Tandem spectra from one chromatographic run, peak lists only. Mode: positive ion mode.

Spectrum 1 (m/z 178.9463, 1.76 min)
101.0032 100
128.9554 8
134.9559 14
138.0034 9
147.0065 10
147.9992 9
148.0912 9
155.9977 8
159.9702 8
162.9289 8

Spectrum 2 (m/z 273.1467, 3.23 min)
124.9929 8
135.0816 7
191.1494 10
196.1094 9
206.0628 8
219.1699 8
233.1033 10
258.9905 8
271.1888 13
273.1458 100

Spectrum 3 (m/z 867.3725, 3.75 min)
160.0913 8
163.1071 6
329.1737 6
437.1908 11
453.1665 100
454.1659 30
455.1717 19
782.3176 6
807.1443 6
832.3703 8

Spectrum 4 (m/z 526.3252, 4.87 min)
137.0153 7
138.0656 7
150.0500 7
313.3081 7
339.2227 9
493.2591 9
507.5143 7
516.1459 7
523.5925 7
526.3218 100

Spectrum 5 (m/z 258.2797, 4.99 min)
143.8760 7
154.0872 7
171.1443 7
175.1459 8
197.1028 6
201.0933 7
204.0136 7
230.1257 6
256.2577 7
258.2782 100

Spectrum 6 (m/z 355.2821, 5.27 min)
153.0539 9
175.0986 10
279.1930 9
285.1102 10
295.1853 9
297.1244 10
311.7425 13
353.1689 12
353.2654 16
355.2786 100

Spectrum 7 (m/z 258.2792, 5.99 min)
95.0843 7
111.1223 10
123.1155 12
135.1442 8
151.0050 7
203.0260 7
237.1043 8
238.2519 7
256.2968 51
258.2785 100

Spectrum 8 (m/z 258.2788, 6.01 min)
97.1153 5
123.0824 5
128.0421 5
146.0305 5
189.1598 5
207.1616 5
219.0982 5
227.1348 6
256.2981 43
258.2798 100

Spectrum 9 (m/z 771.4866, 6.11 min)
187.0281 5
353.0938 5
371.1658 7
466.2565 5
566.1545 5
688.9361 5
753.7761 5
761.8684 5
766.5120 5
771.4874 100

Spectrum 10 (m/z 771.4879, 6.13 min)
225.0817 5
299.8818 5
347.9105 4
486.2652 4
498.9096 7
574.1950 4
712.3304 4
767.5448 8
769.5444 5
771.4851 100

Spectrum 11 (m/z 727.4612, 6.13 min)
223.1391 5
302.1435 5
454.8777 5
482.8479 5
548.8191 5
562.9337 5
573.7802 6
610.8648 5
641.3304 5
727.4601 100

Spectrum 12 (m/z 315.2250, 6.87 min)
121.1009 9
142.0723 10
230.8904 15
249.9111 9
268.0984 10
275.0449 10
279.2229 10
313.2023 17
313.2695 9
315.2231 100

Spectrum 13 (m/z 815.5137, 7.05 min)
120.0105 10
226.9522 41
265.9844 10
612.8157 11
631.8646 14
702.8063 11
706.3194 10
811.5656 11
813.4639 21
815.5110 100

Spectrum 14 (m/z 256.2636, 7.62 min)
137.1342 5
149.1324 4
151.1076 6
195.1343 5
195.9104 6
213.2150 5
224.0050 5
239.1465 6
242.1351 6
256.2635 100

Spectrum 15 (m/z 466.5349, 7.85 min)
251.1678 6
288.9234 6
315.1813 6
329.0399 6
379.1485 5
388.1495 6
463.2857 6
463.2997 9
463.7844 6
466.5335 100

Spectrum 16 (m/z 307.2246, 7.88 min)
123.1153 7
157.0013 7
201.8561 7
214.9358 7
221.8830 8
260.1415 10
263.8752 7
283.0872 8
305.1566 41
307.2264 100

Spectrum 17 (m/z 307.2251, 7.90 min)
110.1027 4
159.1408 4
249.8670 3
258.8560 4
267.2680 4
290.8959 4
302.1330 4
305.1597 17
305.2058 7
307.2235 100

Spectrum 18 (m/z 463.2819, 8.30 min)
129.0507 52
138.0681 45
255.7912 37
262.0037 35
281.2353 39
360.1405 35
362.2200 57
369.0482 34
411.9080 41
463.2880 100

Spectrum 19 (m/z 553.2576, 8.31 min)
303.3279 9
341.4002 10
416.8711 10
442.2200 10
490.2937 9
527.9930 9
532.1072 9
549.5001 9
551.3547 46
553.2548 100

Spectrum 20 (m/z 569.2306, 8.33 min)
226.9504 17
241.0987 8
294.9351 9
306.8946 8
362.9295 11
367.0703 8
545.8158 9
566.3462 8
567.3298 8
569.2297 100

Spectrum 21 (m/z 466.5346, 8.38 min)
109.0633 4
211.2437 4
259.9398 4
329.2610 4
376.1249 4
406.0201 3
412.2195 3
463.2831 7
464.2826 5
466.5349 100

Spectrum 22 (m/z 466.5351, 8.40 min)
128.9559 3
149.0208 3
226.9580 3
307.8685 3
414.0763 3
463.1889 3
463.2968 11
463.7805 3
464.2583 3
466.5338 100

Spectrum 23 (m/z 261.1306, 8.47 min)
109.1015 6
132.9917 6
134.9729 6
168.8117 6
217.1416 9
217.1974 5
259.0785 6
259.1186 14
259.2848 6
261.1311 100

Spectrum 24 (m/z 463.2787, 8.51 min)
158.9628 93
219.1287 100
248.3029 88
256.9672 84
259.9429 98
281.9100 84
367.3259 91
383.2716 91
413.2745 84
450.0981 98

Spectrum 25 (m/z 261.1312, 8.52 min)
78.9264 8
103.9715 10
135.0008 7
146.0666 7
162.9777 6
180.9487 7
201.1219 7
258.2787 20
259.2816 6
261.1315 100

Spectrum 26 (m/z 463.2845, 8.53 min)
130.9843 80
157.0714 73
188.0802 71
218.1225 84
268.1410 71
319.2264 71
332.8204 98
393.2249 100
398.3167 79
461.2033 89

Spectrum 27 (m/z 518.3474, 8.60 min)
254.1418 64
322.2452 51
360.8811 54
424.3363 51
453.8679 60
458.8850 59
466.4752 57
498.3691 48
516.3888 100
518.3428 91

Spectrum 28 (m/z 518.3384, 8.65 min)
106.9492 67
226.9434 64
235.1254 67
245.0612 79
265.9583 100
268.2972 72
296.1675 72
361.1155 70
433.1635 69
516.3641 84

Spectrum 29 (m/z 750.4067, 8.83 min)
200.1043 10
261.1123 10
430.8962 9
466.5373 8
693.3619 20
709.1315 10
709.3765 100
710.3751 30
711.3756 43
712.3825 19

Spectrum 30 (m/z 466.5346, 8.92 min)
128.9534 3
239.1309 4
242.2847 4
265.9633 4
283.1743 3
333.9610 3
463.2667 7
464.2987 7
464.7687 3
466.5342 100

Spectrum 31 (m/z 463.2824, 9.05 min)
116.0623 48
167.0813 32
221.1577 36
224.1721 31
301.1828 33
394.1689 46
398.8453 35
428.2570 43
448.1413 36
463.2858 100

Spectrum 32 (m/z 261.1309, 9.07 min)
162.0846 4
211.1482 5
259.0820 5
259.1118 5
259.1414 6
259.2806 12
261.1309 100

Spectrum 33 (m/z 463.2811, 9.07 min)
242.2826 96
268.2976 75
317.0824 85
362.2191 89
389.3591 75
397.8444 81
404.3094 100
460.3662 77
460.7677 98
461.2567 89

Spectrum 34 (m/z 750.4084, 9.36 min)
460.0285 6
504.8595 6
693.3448 11
695.3348 8
696.3491 10
709.3755 98
709.4883 6
710.3848 84
711.3806 100
712.3837 14

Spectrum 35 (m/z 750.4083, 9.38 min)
320.8711 5
653.3194 5
693.3606 7
694.3637 7
696.3498 5
709.3784 100
710.3809 73
711.3785 61
712.3832 32
713.3818 9

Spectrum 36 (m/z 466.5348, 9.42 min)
265.9489 4
308.1933 3
408.2006 4
409.2113 4
459.1727 4
463.2747 11
463.3354 4
463.7795 3
464.5219 5
466.5334 100

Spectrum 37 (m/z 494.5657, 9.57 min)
226.9514 24
251.1746 9
294.9368 8
362.9243 8
367.2880 9
407.9874 8
428.2282 8
491.2843 8
492.5462 21
494.5649 100

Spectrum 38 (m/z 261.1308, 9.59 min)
180.9809 5
187.0526 4
192.1112 4
212.1268 5
214.8925 4
243.1646 5
259.0823 11
259.1188 7
259.2819 6
261.1311 100

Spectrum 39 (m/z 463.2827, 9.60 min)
166.1154 45
225.0401 53
226.9513 75
243.9380 48
251.1967 45
270.3225 100
270.9774 52
376.2020 49
393.2030 69
461.2377 58

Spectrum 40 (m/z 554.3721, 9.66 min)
137.1344 13
202.1253 12
218.9141 11
341.3692 11
348.8880 12
368.7964 12
544.3836 11
551.3524 34
552.3547 29
554.3713 100

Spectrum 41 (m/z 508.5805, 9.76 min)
128.1006 8
185.1546 8
221.1487 8
226.9554 10
358.2659 8
374.8365 8
381.2252 9
495.3836 8
506.3400 8
508.5771 100

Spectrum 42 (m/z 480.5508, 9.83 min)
166.0947 2
173.1186 2
226.9457 2
270.3124 2
284.3311 2
346.8014 2
388.6599 2
415.1984 2
478.2948 3
480.5504 100

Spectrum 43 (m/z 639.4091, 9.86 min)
151.0684 10
252.8741 10
265.1605 10
296.3456 10
303.1474 11
353.1681 10
569.3012 11
636.1540 11
636.4425 10
639.4072 100

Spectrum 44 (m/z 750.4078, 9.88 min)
226.9483 4
683.4149 3
693.3483 4
695.3521 4
709.3796 100
710.3842 49
711.3837 67
712.3770 16
713.3824 4
746.8395 7

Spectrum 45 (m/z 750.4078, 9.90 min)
226.9492 5
693.3503 4
695.3484 4
709.3803 100
710.3843 54
711.3793 59
712.3837 20
713.3884 9
714.3962 4
746.8445 4

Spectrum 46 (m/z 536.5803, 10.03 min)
226.9536 7
265.9615 7
284.2972 7
336.9232 6
466.8115 5
495.2990 100
496.3027 37
497.3064 12
534.3508 5
536.5790 10

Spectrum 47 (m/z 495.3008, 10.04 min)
226.9516 5
287.1982 1
311.1672 1
362.9244 2
453.2543 1
453.7903 1
492.2664 1
492.5511 2
493.5473 1
495.3013 100

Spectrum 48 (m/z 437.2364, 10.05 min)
149.0307 8
184.8879 11
185.8883 9
186.8895 10
300.7860 8
302.1891 10
360.3209 7
366.9490 7
435.2869 8
437.2347 100

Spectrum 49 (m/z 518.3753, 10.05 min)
133.0884 26
249.0731 22
267.1776 23
305.1287 60
358.8318 22
361.1912 88
451.3769 71
473.3172 100
474.3369 31
518.3731 33

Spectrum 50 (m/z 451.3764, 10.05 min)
137.1066 6
161.1309 7
183.0540 7
240.2841 8
305.1579 8
385.2390 6
413.2618 17
448.2598 7
448.2935 7
451.3773 100

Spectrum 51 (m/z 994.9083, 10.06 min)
226.9567 13
265.9687 8
444.8573 8
518.3923 9
522.5951 100
523.5972 43
524.5912 9
600.8187 8
880.3420 7
991.6186 16

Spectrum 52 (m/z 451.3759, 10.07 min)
165.1294 5
226.9641 6
233.0036 5
317.9869 5
342.9138 6
369.1635 6
413.2663 15
414.2835 8
449.2158 6
451.3753 100

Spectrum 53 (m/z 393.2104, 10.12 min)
103.0400 7
106.9205 5
115.9636 6
132.9849 6
149.0228 13
158.9664 5
167.0297 8
226.9548 6
279.1565 5
393.2104 100

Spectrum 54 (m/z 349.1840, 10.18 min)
101.0016 5
128.0578 5
144.0984 4
151.1052 4
218.1754 5
251.1903 5
308.2770 5
347.1371 11
347.3031 6
349.1827 100

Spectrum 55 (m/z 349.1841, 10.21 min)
209.0423 8
218.8993 8
245.1238 8
257.8679 9
265.9555 8
289.1812 7
322.3635 9
347.1354 10
347.1613 8
349.1839 100

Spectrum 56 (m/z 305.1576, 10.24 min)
158.9626 6
208.9614 5
260.8965 8
303.1025 11
303.1366 5
305.1564 100

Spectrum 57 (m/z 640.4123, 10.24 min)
133.0720 22
203.1079 19
226.9526 34
263.1258 19
271.0884 23
343.1379 23
364.9378 22
569.3048 34
638.3567 24
640.4167 100

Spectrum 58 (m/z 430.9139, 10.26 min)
158.9648 20
187.0760 6
226.9505 100
243.1354 14
299.2010 10
415.2480 7
428.2235 8
429.1738 6
429.2814 7
429.3157 20

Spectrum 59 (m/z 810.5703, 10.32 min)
107.9643 54
200.9496 56
226.9529 100
227.1954 70
255.2357 53
266.9622 46
283.2633 46
727.9737 47
808.6368 64
810.5664 81

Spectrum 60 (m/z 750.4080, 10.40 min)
226.9520 8
653.3247 9
693.3435 6
695.3430 7
709.3806 100
710.3840 34
711.3781 42
712.3858 32
746.8458 10
747.8522 11

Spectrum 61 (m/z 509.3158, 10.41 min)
171.0589 28
226.9192 20
254.1423 17
254.2803 31
258.2742 18
275.1116 19
282.3183 29
491.4499 19
507.3331 62
509.3153 100

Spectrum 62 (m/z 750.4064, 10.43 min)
129.9843 7
709.3793 100
710.3829 57
711.3802 48
712.3790 15
713.3841 10
746.8377 14
747.8447 8
748.0297 9
750.4070 12

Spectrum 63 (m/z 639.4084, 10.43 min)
226.9533 14
283.2659 6
334.8723 5
363.9248 5
372.9250 5
397.7341 5
560.8832 5
569.3188 18
591.2822 5
639.4072 100

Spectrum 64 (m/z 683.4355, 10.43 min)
133.0863 11
226.9544 16
227.9611 10
301.9093 11
363.9438 11
395.2256 10
496.5686 10
613.3401 11
659.2734 9
683.4335 100

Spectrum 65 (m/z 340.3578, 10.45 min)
107.0875 3
134.0869 3
184.1031 4
272.9472 4
297.1674 3
298.3062 4
302.7674 4
321.3072 4
338.3337 3
340.3572 100

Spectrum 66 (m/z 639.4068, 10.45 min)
192.1033 10
212.2345 10
238.9010 11
283.2636 15
296.2952 10
432.9288 12
471.2386 11
540.4045 11
569.3173 13
639.4083 100

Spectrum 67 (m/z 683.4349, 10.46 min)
214.9658 10
226.9491 17
252.8750 8
279.2072 9
327.9303 9
340.3604 17
528.2683 10
637.7283 9
647.4250 9
683.4323 100

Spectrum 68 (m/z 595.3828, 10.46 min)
184.8907 11
226.9485 13
320.8698 12
510.2819 12
525.2819 21
526.2927 28
547.3250 12
593.3153 14
593.4171 13
595.3821 100

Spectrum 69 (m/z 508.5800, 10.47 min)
158.9606 6
184.8952 6
226.9520 10
284.2950 6
306.8963 7
356.0701 6
427.2885 6
441.2949 11
492.5317 9
508.5800 100

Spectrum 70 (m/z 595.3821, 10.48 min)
184.8859 14
226.9484 14
242.9354 12
294.9379 10
362.9269 17
388.9553 11
435.4543 11
456.8364 14
524.3369 13
595.3800 100

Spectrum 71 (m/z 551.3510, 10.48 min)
122.0976 11
226.9555 26
283.3193 11
298.3508 10
340.3582 10
443.9597 11
481.2626 21
482.2599 11
549.3572 13
551.3524 100

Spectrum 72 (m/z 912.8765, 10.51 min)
158.9632 5
214.9541 4
226.9501 4
494.5640 100
495.5673 28
496.5741 11
497.5754 4
562.3497 4
871.8185 4
897.7240 4

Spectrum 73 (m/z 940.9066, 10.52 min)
158.9642 6
226.9521 19
228.9533 9
320.8751 6
362.9433 9
494.5624 6
522.5987 100
523.5988 40
524.6000 11
702.8806 8

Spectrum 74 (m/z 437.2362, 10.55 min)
165.0089 9
298.9726 8
315.1642 8
368.1502 8
400.1657 8
402.2986 11
434.2837 10
435.2623 8
435.3063 13
437.2348 100

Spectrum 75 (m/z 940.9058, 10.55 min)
226.9499 25
243.9379 13
362.9243 9
388.8495 7
498.8893 12
521.3639 8
522.5969 100
523.5988 48
524.6020 11
673.8798 8

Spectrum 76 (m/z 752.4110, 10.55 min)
226.9486 22
388.8456 13
683.4412 11
693.3391 20
709.3785 100
710.3845 47
711.3813 53
712.3906 26
750.4270 13
750.5443 13

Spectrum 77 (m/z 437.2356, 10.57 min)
158.9661 9
173.0819 10
184.8896 9
185.8866 12
189.0175 10
214.2567 16
285.2851 10
342.9096 8
371.1737 9
437.2346 100

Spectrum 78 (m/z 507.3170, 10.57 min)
254.2823 27
256.3089 20
291.2424 20
401.9434 19
437.2333 21
441.2957 100
442.2961 29
459.2121 18
492.5409 35
505.3323 22

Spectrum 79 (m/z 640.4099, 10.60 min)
173.0740 30
177.1139 30
226.9539 32
235.0919 31
283.2652 30
488.7743 30
569.3115 49
637.4608 32
638.3638 53
640.4121 100

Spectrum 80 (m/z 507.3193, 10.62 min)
240.9659 18
242.2823 22
391.8132 16
401.9235 19
437.2390 20
441.2993 98
442.2997 35
459.2093 25
505.3336 20
507.3253 100

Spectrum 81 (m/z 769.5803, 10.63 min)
226.9499 61
271.2000 11
362.9247 19
430.9129 37
498.8970 28
566.8864 15
701.3965 13
766.5057 20
767.5387 23
769.5706 100

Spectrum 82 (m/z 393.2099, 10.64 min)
158.9664 6
195.1154 7
226.9562 10
257.0727 5
258.0724 5
311.1809 7
329.2501 5
362.2401 5
391.1936 5
393.2092 100

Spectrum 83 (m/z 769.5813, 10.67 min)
158.9643 14
226.9511 60
265.9587 14
294.9390 9
430.9153 27
495.5721 8
498.9030 17
566.8853 19
634.8762 9
769.5801 100

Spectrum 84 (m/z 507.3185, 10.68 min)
226.9552 15
254.2827 31
282.3141 30
306.8968 21
370.3270 15
437.2395 18
441.2980 100
442.3020 27
492.5359 18
507.3242 68

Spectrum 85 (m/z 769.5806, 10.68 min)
158.9602 7
226.9494 20
362.9318 9
430.9131 9
498.8977 19
566.8944 13
634.8768 10
702.8696 9
766.5311 10
769.5804 100

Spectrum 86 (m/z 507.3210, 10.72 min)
257.2894 20
282.3127 26
437.2316 21
438.2311 17
441.2921 74
442.2939 23
470.3433 17
504.2830 17
505.3358 27
507.3249 100

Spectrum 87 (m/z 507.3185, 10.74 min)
193.1553 14
282.3172 29
298.3123 15
306.8957 20
437.2298 35
438.2412 20
441.2971 100
442.2986 18
492.5425 22
505.1593 19

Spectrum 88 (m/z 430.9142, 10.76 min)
158.9641 17
226.9519 100
294.9456 7
362.1871 7
362.9255 7
415.2579 8
428.7321 7
429.1596 8
429.2832 10
429.3091 17

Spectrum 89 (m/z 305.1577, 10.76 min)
82.0836 5
158.9679 3
202.1648 4
230.1504 4
260.8905 5
285.1307 3
303.1068 10
303.1429 5
303.1746 5
305.1570 100

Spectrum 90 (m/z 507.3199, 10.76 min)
254.2857 33
306.8925 25
437.2401 24
441.2977 100
442.2979 40
492.5575 38
493.5540 24
504.2853 23
504.5401 29
507.3250 84

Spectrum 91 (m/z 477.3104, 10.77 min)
133.0883 34
226.9490 48
240.2807 32
348.8544 32
382.8243 33
441.3502 36
472.4829 36
474.1976 49
475.4752 33
477.3136 100

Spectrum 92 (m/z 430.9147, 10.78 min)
158.9638 26
167.0348 8
226.9509 100
226.9998 8
227.7831 8
320.8583 9
390.2585 8
415.2531 19
429.2401 12
429.3087 15

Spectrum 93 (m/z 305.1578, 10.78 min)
165.0089 4
188.9874 4
195.1686 5
258.1905 4
303.1079 3
303.1650 4
305.1571 100

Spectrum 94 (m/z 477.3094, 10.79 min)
127.0306 62
127.1450 54
184.8974 66
232.0897 52
270.9739 65
441.2765 65
459.2744 100
475.2847 54
475.3310 59
477.3068 77

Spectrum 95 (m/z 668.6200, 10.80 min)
158.9627 17
226.9474 37
283.2625 36
284.2650 10
311.2934 25
362.9214 25
430.9157 23
665.4488 14
666.4625 9
668.6127 100

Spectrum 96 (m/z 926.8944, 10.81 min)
158.9589 12
226.9499 27
320.8648 12
430.9153 10
494.5631 100
495.5681 31
496.5725 20
511.5561 10
515.9381 12
566.8973 10

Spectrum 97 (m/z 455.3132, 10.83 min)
110.8581 3
175.0161 3
184.8906 3
254.2827 3
320.8522 3
413.2639 3
422.2485 3
437.4929 3
438.4865 3
455.3130 100

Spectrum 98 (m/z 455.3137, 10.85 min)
226.2516 4
258.2780 2
320.8628 3
434.3711 2
436.4881 4
437.4934 3
453.2019 2
453.2459 3
453.2924 2
455.3136 100

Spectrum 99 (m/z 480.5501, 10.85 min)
166.0874 5
226.9524 6
256.2919 5
289.1919 5
315.1693 5
441.2982 39
442.3053 20
443.2990 6
465.5701 6
480.5514 100

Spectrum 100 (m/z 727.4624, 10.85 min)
129.9910 13
238.2278 11
257.1338 9
337.1267 11
397.1903 11
592.7967 12
685.4386 36
686.4422 12
725.5033 12
727.4600 100

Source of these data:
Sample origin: Cyanobacteria
Instrument: maXis
Preparation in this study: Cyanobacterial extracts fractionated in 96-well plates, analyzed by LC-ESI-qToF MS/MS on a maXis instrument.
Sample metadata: method: LC-ESI-qToF MS/MS, maXis
Data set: Cyanobacteria
